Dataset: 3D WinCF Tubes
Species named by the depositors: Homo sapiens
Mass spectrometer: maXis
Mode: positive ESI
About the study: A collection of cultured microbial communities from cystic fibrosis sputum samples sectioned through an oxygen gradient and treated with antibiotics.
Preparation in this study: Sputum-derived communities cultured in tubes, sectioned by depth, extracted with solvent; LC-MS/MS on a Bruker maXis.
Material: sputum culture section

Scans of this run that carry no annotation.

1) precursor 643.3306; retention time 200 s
- 229.154/9999
- 86.094/4006
- 387.185/3134
- 230.156/3061
- 415.184/1966
- 340.190/1817
- 286.140/1763
- 173.057/1651
- 512.232/1651
- 197.124/1446
- 209.092/1428
- 538.149/1410
- 186.118/1391
- 120.080/1299
- 416.198/1280
- 643.331/1261
- 341.203/1243
- 211.031/1224

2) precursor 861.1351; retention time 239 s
- 861.129/9999
- 547.606/4048
- 843.389/3037
- 229.161/2958
- 859.595/2958
- 857.807/2842
- 532.455/2803
- 645.839/2529
- 856.614/2529
- 849.646/2491
- 762.829/2414
- 464.656/2375
- 195.039/2334
- 459.767/2297
- 605.240/2219
- 668.217/2219
- 770.259/2219
- 98.918/2179

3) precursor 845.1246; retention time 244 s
- 843.373/9999
- 843.123/5175
- 787.512/2359
- 788.193/1930
- 836.389/1876
- 330.052/1822
- 843.437/1795
- 392.872/1770
- 815.384/1662
- 843.058/1662
- 565.005/1528
- 279.960/1501
- 149.068/1448
- 733.168/1448
- 719.614/1421
- 716.386/1367
- 826.170/1367
- 447.250/1340

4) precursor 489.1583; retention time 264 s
- 207.033/9999
- 189.021/6996
- 225.042/6684
- 339.090/2744
- 190.026/1804
- 155.086/1639
- 340.096/1546
- 105.071/1455
- 195.044/1400
- 136.074/1307
- 229.028/1215
- 119.047/1178
- 226.045/1178
- 120.080/1142
- 209.031/1124
- 341.070/1124
- 363.066/1105
- 149.085/1086

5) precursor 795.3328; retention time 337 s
- 409.161/9999
- 410.164/2929
- 325.843/1068
- 117.996/1003
- 166.155/971
- 478.773/971
- 389.809/954
- 198.933/906
- 432.868/906
- 556.822/906
- 105.065/890
- 793.229/890
- 411.159/874
- 302.090/857
- 565.936/857
- 700.071/842
- 268.124/825
- 407.241/825

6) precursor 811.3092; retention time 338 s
- 425.133/9999
- 426.138/2785
- 184.072/1427
- 409.160/1210
- 427.141/959
- 423.236/879
- 133.970/867
- 653.017/696
- 517.032/639
- 179.019/628
- 248.968/628
- 809.548/616
- 476.224/605
- 553.506/605
- 615.031/594
- 630.503/594
- 347.999/571
- 355.032/548

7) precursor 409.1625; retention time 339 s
- 409.162/9999
- 84.080/743
- 91.054/699
- 177.160/673
- 289.105/628
- 389.778/628
- 98.064/611
- 106.076/593
- 129.048/593
- 186.911/558
- 252.055/540
- 121.062/531
- 328.187/522
- 226.942/504
- 202.109/469
- 105.063/460
- 109.096/460
- 191.177/451

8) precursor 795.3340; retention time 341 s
- 409.161/9999
- 410.167/3881
- 411.172/1535
- 388.186/934
- 407.975/835
- 410.231/835
- 417.173/749
- 303.869/725
- 185.977/712
- 216.088/700
- 680.887/688
- 440.357/676
- 223.093/663
- 173.027/651
- 564.854/651
- 670.248/651
- 789.008/651
- 532.689/639

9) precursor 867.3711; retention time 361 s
- 453.168/9999
- 454.170/2071
- 455.166/1638
- 437.194/1445
- 456.166/644
- 690.652/415
- 271.117/392
- 336.344/374
- 344.836/374
- 453.095/357
- 375.924/339
- 439.206/339
- 172.033/334
- 180.891/334
- 396.252/328
- 864.516/328
- 111.114/304
- 265.248/298

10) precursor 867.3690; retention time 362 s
- 453.169/9999
- 454.169/3305
- 437.194/1324
- 455.167/1225
- 456.177/568
- 438.197/509
- 602.837/390
- 134.064/366
- 520.519/366
- 296.273/336
- 427.973/321
- 812.974/321
- 437.962/311
- 454.107/311
- 134.018/296
- 440.975/291
- 117.071/282
- 754.906/277

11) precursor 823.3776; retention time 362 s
- 437.191/9999
- 438.201/5014
- 184.073/1398
- 249.160/1118
- 132.985/1036
- 353.995/1020
- 588.149/970
- 409.337/954
- 184.173/937
- 142.934/921
- 252.886/921
- 273.055/921
- 509.260/888
- 798.563/888
- 220.025/839
- 565.525/806
- 149.022/757
- 251.138/740

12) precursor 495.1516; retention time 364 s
- 437.192/9999
- 438.205/2315
- 135.081/1775
- 150.824/1537
- 102.093/1493
- 215.090/1450
- 166.996/1277
- 232.959/1147
- 440.207/1147
- 211.071/1125
- 308.066/1125
- 250.080/1104
- 284.995/1104
- 303.115/995
- 437.108/995
- 298.834/974
- 437.355/974
- 110.062/952

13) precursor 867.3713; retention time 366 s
- 453.168/9999
- 454.170/2925
- 455.167/1200
- 454.248/258
- 437.196/216

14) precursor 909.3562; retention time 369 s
- 437.192/9999
- 438.193/2815
- 495.156/2448
- 499.162/1460
- 491.132/1011
- 497.179/1011
- 439.211/816
- 497.147/804
- 186.080/782
- 496.160/747
- 310.989/701
- 476.276/678
- 299.250/632
- 630.523/632
- 80.071/621
- 178.897/621
- 492.131/598
- 783.551/586

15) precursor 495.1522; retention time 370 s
- 437.190/9999
- 438.192/2732
- 184.071/2671
- 437.239/1573
- 161.012/1532
- 102.091/1511
- 462.239/1490
- 281.069/1324
- 281.903/1263
- 265.080/1200
- 226.934/1139
- 136.074/1118
- 442.320/1097
- 241.220/1077
- 438.903/1035
- 103.039/994
- 159.025/994
- 223.961/994

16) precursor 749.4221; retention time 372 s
- 437.193/9999
- 606.551/2014
- 386.848/1634
- 335.242/1611
- 346.947/1588
- 135.005/1493
- 566.741/1493
- 605.547/1470
- 607.565/1470
- 274.107/1422
- 594.215/1422
- 135.078/1304
- 84.080/1208
- 231.058/1208
- 438.198/1208
- 109.103/1185
- 133.060/1161
- 184.079/1161

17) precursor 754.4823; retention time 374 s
- 437.192/9999
- 438.195/3486
- 184.077/1568
- 551.236/1204
- 605.211/1188
- 324.331/1062
- 235.853/983
- 496.237/983
- 357.197/967
- 261.111/951
- 86.093/935
- 705.336/935
- 329.904/919
- 440.194/919
- 601.013/919
- 306.957/903
- 372.148/903
- 584.948/856

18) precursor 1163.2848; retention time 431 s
- 242.283/9999
- 243.287/3142
- 923.007/1816
- 921.997/1632
- 244.286/1510
- 104.103/1489
- 157.158/1489
- 312.326/1266
- 240.729/1245
- 944.016/1245
- 1038.993/1224
- 782.561/1102
- 243.836/1081
- 120.988/1020
- 372.747/980
- 583.333/959
- 244.774/939
- 1107.433/939

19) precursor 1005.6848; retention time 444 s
- 524.370/9999
- 525.373/7553
- 526.284/1615
- 526.373/1493
- 184.069/1302
- 104.105/1233
- 424.132/1077
- 450.978/1077
- 610.338/989
- 507.351/972
- 507.436/954
- 546.351/954
- 794.591/937
- 944.018/920
- 546.407/903
- 506.362/886
- 527.287/868
- 663.596/851

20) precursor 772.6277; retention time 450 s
- 184.073/9999
- 264.271/5258
- 632.658/1288
- 768.556/1288
- 337.263/1180
- 417.283/1180
- 104.101/1127
- 194.997/1127
- 183.171/1109
- 252.286/1055
- 634.590/1055
- 645.198/1037
- 185.079/1020
- 151.012/1001
- 275.198/984
- 574.542/966
- 575.572/966
- 173.129/948

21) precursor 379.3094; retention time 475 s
- 379.310/9999
- 182.087/3515
- 184.070/2114
- 195.104/1423
- 196.096/1301
- 191.026/1077
- 219.097/1057
- 331.216/996
- 151.109/975
- 263.093/955
- 227.113/935
- 276.277/935
- 139.059/915
- 197.107/894
- 263.122/894
- 264.264/854
- 127.035/793
- 277.905/772

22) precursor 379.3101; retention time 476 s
- 379.308/9999
- 182.083/7529
- 189.099/1396
- 293.198/1305
- 101.055/1282
- 126.094/1282
- 307.232/1282
- 264.268/1258
- 184.071/1236
- 312.323/1236
- 199.043/1213
- 289.114/1213
- 195.092/1190
- 377.336/1167
- 270.137/1121
- 185.075/1075
- 137.131/1007
- 183.093/1007

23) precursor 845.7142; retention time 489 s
- 184.072/9999
- 661.611/3071
- 662.621/2387
- 703.644/2015
- 146.981/1625
- 281.292/1605
- 784.579/1605
- 663.632/1506
- 179.139/1428
- 185.081/1389
- 592.801/1389
- 89.064/1369
- 104.109/1369
- 197.227/1272
- 781.583/1272
- 547.351/1252
- 366.126/1213
- 767.587/1194

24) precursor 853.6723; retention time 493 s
- 184.073/9999
- 853.681/3742
- 670.633/3645
- 292.304/3193
- 575.502/3193
- 579.531/3095
- 794.605/3032
- 341.302/2968
- 676.643/2934
- 144.073/2903
- 156.098/2710
- 671.505/2517
- 808.016/2451
- 126.054/2290
- 658.640/2290
- 795.613/2129
- 350.154/2097
- 185.074/2064

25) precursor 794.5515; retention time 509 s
- 184.073/9999
- 605.551/5786
- 606.552/4602
- 535.433/4487
- 185.077/3554
- 617.509/3235
- 135.114/2597
- 635.519/2438
- 204.083/2414
- 739.486/2301
- 267.267/2278
- 737.467/2004
- 139.054/1799
- 738.496/1799
- 95.087/1777
- 759.528/1686
- 618.517/1617
- 341.314/1572

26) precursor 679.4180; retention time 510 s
- 679.417/9999
- 184.070/2054
- 495.259/1151
- 138.057/997
- 265.271/963
- 324.188/776
- 536.503/716
- 267.121/707
- 551.323/665
- 219.173/657
- 107.049/648
- 431.240/614
- 140.068/571
- 135.081/563
- 664.461/563
- 350.403/554
- 519.492/546
- 570.537/537

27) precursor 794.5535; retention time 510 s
- 184.072/9999
- 605.554/4209
- 606.550/3972
- 535.431/2676
- 495.401/2524
- 737.469/2154
- 185.073/2020
- 267.268/1986
- 605.613/1953
- 277.217/1835
- 617.518/1616
- 107.092/1599
- 791.536/1465
- 341.305/1398
- 496.405/1279
- 140.067/1229
- 635.528/1229
- 276.971/1178

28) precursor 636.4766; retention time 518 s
- 581.241/9999
- 582.243/6835
- 117.089/2032
- 525.179/1870
- 175.132/1816
- 242.283/1781
- 264.261/1763
- 215.142/1330
- 233.174/1313
- 465.140/1313
- 393.095/1277
- 349.262/1258
- 277.140/1169
- 196.126/1151
- 265.264/1151
- 244.165/1115
- 262.200/1043
- 394.082/1043

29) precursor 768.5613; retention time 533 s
- 184.072/9999
- 709.525/2580
- 264.278/1993
- 341.309/1876
- 580.531/1557
- 629.575/1474
- 627.531/1306
- 625.535/1273
- 625.504/1256
- 682.495/1256
- 86.106/1240
- 267.207/1206
- 133.053/1189
- 354.122/1172
- 574.909/1172
- 577.505/1156
- 290.095/1122
- 124.996/1089

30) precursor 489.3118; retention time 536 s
- 489.312/9999
- 169.104/1118
- 443.328/1102
- 184.076/978
- 95.083/962
- 173.129/947
- 471.305/885
- 164.919/807
- 165.113/807
- 121.010/792
- 201.059/776
- 245.060/776
- 200.062/761
- 324.306/761
- 363.172/761
- 199.107/745
- 346.281/745
- 469.365/745

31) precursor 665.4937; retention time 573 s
- 264.267/9999
- 665.494/5629
- 663.472/2815
- 252.269/2439
- 87.041/2158
- 229.146/2101
- 618.611/2064
- 648.634/1932
- 282.276/1894
- 283.282/1782
- 265.276/1594
- 551.326/1463
- 145.083/1407
- 97.100/1351
- 320.203/1276
- 277.213/1238
- 662.613/1238
- 157.126/1219

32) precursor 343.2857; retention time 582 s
- 184.073/9999
- 264.270/3618
- 264.326/1562
- 202.176/1352
- 240.237/1257
- 284.173/1162
- 118.084/1067
- 135.118/1047
- 256.271/1028
- 265.267/1028
- 189.132/1009
- 245.135/1009
- 304.167/933
- 205.112/895
- 341.228/895
- 214.219/857
- 287.147/857
- 341.364/819

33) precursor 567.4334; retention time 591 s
- 248.130/9999
- 266.139/9955
- 202.123/5624
- 249.131/5229
- 220.133/4921
- 175.107/3559
- 310.309/2636
- 174.124/2439
- 193.117/2109
- 425.398/2087
- 282.280/2043
- 327.337/2021
- 404.282/1714
- 157.103/1692
- 378.268/1604
- 238.155/1582
- 283.320/1516
- 173.080/1472

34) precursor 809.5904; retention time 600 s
- 184.073/9999
- 264.266/1551
- 146.980/1466
- 207.998/1064
- 750.578/740
- 627.528/695
- 666.492/695
- 752.545/616
- 627.622/610
- 185.075/597
- 809.596/551
- 131.039/545
- 186.076/539
- 747.487/539
- 571.521/513
- 647.562/500
- 616.625/480
- 634.613/474

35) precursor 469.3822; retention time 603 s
- 469.384/9999
- 210.151/1528
- 195.131/1484
- 386.832/1462
- 179.115/1179
- 368.377/1179
- 466.321/1179
- 360.307/1135
- 261.143/1092
- 322.369/1026
- 426.970/1026
- 172.915/1005
- 406.311/917
- 382.299/895
- 466.235/895
- 466.492/873
- 354.340/829
- 380.307/786

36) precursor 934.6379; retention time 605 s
- 527.302/9999
- 749.426/7074
- 693.355/6586
- 637.301/5995
- 471.241/5527
- 581.236/5263
- 731.413/3679
- 675.347/3557
- 639.431/3515
- 638.305/3415
- 694.364/3313
- 528.298/3232
- 472.240/3088
- 750.429/3069
- 415.183/2846
- 619.288/2763
- 583.367/2398
- 934.632/2195

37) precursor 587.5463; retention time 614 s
- 587.548/9999
- 584.461/811
- 91.052/777
- 153.087/697
- 228.078/663
- 181.153/640
- 302.145/640
- 545.496/629
- 195.066/617
- 238.191/606
- 271.166/606
- 133.090/594
- 211.054/594
- 214.085/571
- 265.196/571
- 545.342/560
- 546.448/549
- 546.370/526

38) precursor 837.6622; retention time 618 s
- 837.659/9999
- 146.979/8322
- 184.073/6958
- 780.558/5460
- 781.557/4447
- 747.474/3522
- 597.507/3347
- 778.534/3215
- 87.047/3126
- 203.124/3126
- 516.481/3039
- 834.612/2994
- 145.081/2817
- 176.137/2817
- 657.585/2817
- 779.613/2817
- 163.114/2775
- 175.131/2775

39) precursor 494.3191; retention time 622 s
- 309.104/9999
- 253.042/5703
- 365.167/4470
- 310.104/4448
- 233.123/1520
- 115.891/1454
- 258.247/1388
- 205.113/1366
- 112.963/1322
- 99.876/1300
- 377.213/1300
- 426.799/1278
- 254.042/1256
- 146.912/1211
- 434.324/1189
- 452.347/1189
- 297.791/1167
- 162.139/1146

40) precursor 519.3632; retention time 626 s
- 519.365/9999
- 407.236/3164
- 113.132/1518
- 182.054/1477
- 364.187/1393
- 403.367/1329
- 265.271/1308
- 134.094/1266
- 397.377/1266
- 207.176/1244
- 251.049/1202
- 105.061/1182
- 430.328/1160
- 163.925/1139
- 295.126/1139
- 365.194/1118
- 517.394/1118
- 135.079/1034

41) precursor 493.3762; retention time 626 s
- 405.326/9999
- 493.381/2871
- 406.326/2856
- 309.104/1533
- 451.331/1533
- 253.041/1384
- 433.368/1310
- 434.323/1295
- 254.042/1279
- 251.049/1190
- 433.322/1190
- 406.270/1161
- 110.100/1027
- 452.331/997
- 381.160/982
- 237.134/952
- 305.864/952
- 195.089/937

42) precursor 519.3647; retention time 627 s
- 519.365/9999
- 407.237/3557
- 86.093/1321
- 408.242/1267
- 109.101/1250
- 516.354/1127
- 334.337/1109
- 104.006/1091
- 517.597/1056
- 259.238/1039
- 502.495/1039
- 298.346/1021
- 96.080/986
- 183.058/951
- 184.891/933
- 283.128/933
- 238.243/915
- 277.110/915

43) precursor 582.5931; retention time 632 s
- 282.276/9999
- 299.306/4885
- 283.284/3195
- 282.313/2832
- 281.295/2739
- 582.592/2739
- 213.115/1712
- 401.099/1712
- 300.300/1666
- 310.306/1576
- 151.112/1553
- 199.128/1506
- 571.203/1484
- 244.255/1461
- 256.274/1461
- 283.317/1438
- 235.244/1416
- 133.972/1369

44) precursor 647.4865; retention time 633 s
- 647.487/9999
- 264.270/3332
- 391.254/3220
- 645.478/2346
- 335.212/2038
- 507.369/1391
- 333.199/1376
- 589.424/1230
- 535.311/1084
- 97.061/1019
- 569.608/987
- 363.203/971
- 184.063/954
- 335.262/922
- 547.422/922
- 477.010/906
- 271.092/890
- 487.294/890

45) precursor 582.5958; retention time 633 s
- 282.280/9999
- 281.294/4316
- 299.305/4199
- 254.286/2922
- 121.100/2876
- 283.287/2297
- 538.537/1810
- 171.083/1787
- 301.321/1484
- 310.321/1484
- 196.165/1345
- 306.286/1345
- 580.639/1322
- 254.251/1299
- 136.116/1276
- 477.423/1252
- 405.378/1230
- 511.484/1230

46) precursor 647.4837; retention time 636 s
- 645.471/9999
- 647.479/9867
- 264.269/4743
- 335.222/2986
- 587.570/1758
- 333.200/1626
- 458.804/1512
- 644.614/1341
- 215.110/1323
- 283.268/1285
- 575.681/1210
- 247.206/1191
- 635.209/1172
- 184.060/1115
- 177.110/1096
- 214.120/1096
- 163.104/1039
- 117.093/1020

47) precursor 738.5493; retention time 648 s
- 738.547/9999
- 184.074/2218
- 735.446/1883
- 313.270/1691
- 599.498/1637
- 600.517/1549
- 105.034/1321
- 735.541/1232
- 124.108/1214
- 134.073/1214
- 164.007/1197
- 437.421/1144
- 321.089/1127
- 615.500/1127
- 166.063/1109
- 698.585/1109
- 185.074/1091
- 461.474/1074

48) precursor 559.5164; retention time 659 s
- 559.518/9999
- 557.577/1498
- 331.053/786
- 240.134/765
- 312.305/744
- 556.589/723
- 95.085/680
- 440.394/680
- 515.315/680
- 255.241/669
- 269.242/648
- 411.254/648
- 555.660/616
- 459.405/595
- 353.207/584
- 471.546/584
- 183.139/574
- 90.973/553

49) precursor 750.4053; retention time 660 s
- 709.380/9999
- 710.384/4899
- 711.381/3681
- 712.385/1721
- 184.071/909
- 339.281/361
- 713.384/351
- 606.556/329
- 709.506/319
- 654.334/287
- 605.551/277
- 694.371/277
- 747.490/258
- 125.076/248
- 101.069/232
- 146.120/232
- 120.968/229
- 124.936/226

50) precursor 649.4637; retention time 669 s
- 264.268/9999
- 647.448/8183
- 282.277/3767
- 649.465/2038
- 536.321/1831
- 335.222/1448
- 265.271/1359
- 213.075/1256
- 535.317/1241
- 647.561/1167
- 647.721/1167
- 119.084/1093
- 70.944/1063
- 95.085/1048
- 615.500/1048
- 112.084/1034
- 337.281/1034
- 147.114/960

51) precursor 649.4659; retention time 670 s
- 647.461/9999
- 264.267/9535
- 339.296/4348
- 649.459/3718
- 213.076/3235
- 646.630/2522
- 313.269/2101
- 477.321/1765
- 112.101/1722
- 337.289/1617
- 265.251/1471
- 264.304/1387
- 253.146/1344
- 95.083/1323
- 600.473/1302
- 279.235/1282
- 542.521/1282
- 278.220/1261

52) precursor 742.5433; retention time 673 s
- 269.103/9999
- 251.090/6435
- 233.081/3444
- 308.153/2951
- 252.095/2257
- 184.072/2119
- 86.099/1821
- 290.129/1703
- 605.553/1703
- 162.139/1584
- 186.129/1544
- 675.602/1525
- 600.507/1465
- 309.157/1387
- 364.211/1387
- 604.537/1387
- 162.052/1346
- 207.113/1267

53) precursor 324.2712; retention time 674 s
- 324.273/9999
- 99.013/1418
- 205.079/1290
- 282.313/1078
- 200.090/1021
- 113.024/964
- 128.052/950
- 210.884/936
- 158.962/922
- 198.990/922
- 224.157/908
- 136.084/879
- 100.019/865
- 203.088/851
- 251.853/837
- 240.125/823
- 196.137/780
- 322.237/780

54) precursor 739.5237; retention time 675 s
- 269.100/9999
- 251.089/3723
- 308.148/3403
- 164.007/1966
- 262.146/1947
- 575.531/1568
- 381.235/1455
- 577.515/1455
- 121.097/1379
- 265.109/1361
- 101.065/1267
- 263.149/1210
- 286.151/1210
- 597.484/1210
- 736.801/1210
- 599.483/1191
- 309.218/1172
- 101.093/1153

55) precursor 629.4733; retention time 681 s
- 629.473/9999
- 111.120/1520
- 486.524/1431
- 331.229/1095
- 416.908/1060
- 247.083/1042
- 89.056/1007
- 319.228/1007
- 313.265/972
- 374.229/936
- 283.262/918
- 520.903/918
- 176.063/901
- 471.282/901
- 527.370/901
- 574.527/865
- 282.971/848
- 106.964/831

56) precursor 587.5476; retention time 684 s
- 587.550/9999
- 310.309/1544
- 474.308/1544
- 330.257/1197
- 105.067/1139
- 335.119/1120
- 515.347/1100
- 501.413/1081
- 469.054/1062
- 585.523/1062
- 123.089/1042
- 297.190/1042
- 535.137/1023
- 87.042/946
- 244.786/908
- 524.417/908
- 216.919/868
- 305.152/868

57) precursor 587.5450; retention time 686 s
- 587.548/9999
- 584.610/1899
- 339.028/1831
- 134.022/1761
- 493.088/1350
- 214.064/1327
- 450.399/1327
- 176.063/1258
- 261.161/1258
- 569.573/1213
- 317.199/1190
- 551.324/1190
- 584.658/1190
- 125.133/1167
- 431.008/1167
- 101.069/1144
- 281.305/1144
- 254.044/1121

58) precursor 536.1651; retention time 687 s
- 299.061/9999
- 299.305/5200
- 300.062/4106
- 282.278/3859
- 417.028/2588
- 281.052/2433
- 149.043/2240
- 415.036/2175
- 147.064/1802
- 283.054/1776
- 503.100/1776
- 281.291/1737
- 262.253/1648
- 505.103/1621
- 416.035/1532
- 520.515/1222
- 301.056/1120
- 341.016/1120

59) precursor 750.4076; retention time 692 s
- 709.379/9999
- 711.377/5117
- 184.072/3476
- 710.382/3393
- 320.146/3344
- 605.552/1902
- 361.274/1573
- 274.143/1525
- 302.136/1525
- 712.378/1443
- 233.181/1410
- 606.551/1377
- 748.596/1361
- 303.143/1311
- 392.318/1311
- 256.135/1246
- 203.137/1180
- 709.475/1180

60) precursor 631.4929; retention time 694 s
- 631.486/9999
- 629.467/2510
- 183.798/1522
- 93.066/1482
- 629.629/1482
- 591.494/1344
- 313.268/1324
- 490.761/1284
- 368.354/1265
- 508.386/1186
- 623.247/1186
- 561.222/1166
- 586.535/1166
- 300.083/1127
- 190.930/1087
- 617.588/1087
- 373.261/1047
- 629.373/1047
